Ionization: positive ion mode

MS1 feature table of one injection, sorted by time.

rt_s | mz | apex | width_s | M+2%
1073 | 305.886 | 6.5e1 | 5 | -
1074 | 297.888 | 1.5e2 | 13 | -
1074 | 294.872 | 1.3e2 | 5 | -
1074 | 153.958 | 1.4e2 | 8 | -
1074 | 156.977 | 1.0e2 | 9 | -
1075 | 275.894 | 1.4e2 | 12 | -
1075 | 180.996 | 6.7e1 | 6 | -
1075 | 201.006 | 5.7e1 | 6 | -
1075 | 375.801 | 3.9e1 | 8 | -
1075 | 176.980 | 3.8e1 | 3 | -
1075 | 142.968 | 1.7e2 | 21 | -
1075 | 304.896 | 1.4e2 | 11 | -
1075 | 259.893 | 1.1e2 | 5 | -
1075 | 288.896 | 8.8e1 | 6 | -
1075 | 453.778 | 8.3e1 | 9 | -
1075 | 180.999 | 6.7e1 | 5 | -
1075 | 371.800 | 4.5e1 | 6 | -
1075 | 273.893 | 3.9e1 | 5 | -
1076 | 408.794 | 1.5e2 | 10 | -
1076 | 260.884 | 5.7e1 | 4 | -
1076 | 597.652 | 4.7e1 | 10 | -
1076 | 305.896 | 6.2e1 | 3 | -
1076 | 509.720 | 6.2e1 | 8 | -
1076 | 129.963 | 4.0e1 | 13 | -
1077 | 408.791 | 1.6e2 | 10 | -
1077 | 259.898 | 1.3e2 | 11 | -
1077 | 183.993 | 9.9e1 | 11 | -
1077 | 112.969 | 6.5e1 | 12 | -
1077 | 201.003 | 5.8e1 | 9 | -
1077 | 139.971 | 1.9e2 | 14 | -
1077 | 147.975 | 1.4e2 | 13 | -
1077 | 102.018 | 5.0e1 | 22 | -
1077 | 364.800 | 3.9e1 | 9 | -
1078 | 153.005 | 6.1e1 | 10 | -
1078 | 260.889 | 5.7e1 | 4 | -
1078 | 244.876 | 5.5e1 | 6 | -
1078 | 247.952 | 7.2e1 | 9 | -
1079 | 114.971 | 1.3e2 | 23 | -
1079 | 480.723 | 8.3e1 | 9 | -
1079 | 165.992 | 5.3e1 | 9 | -
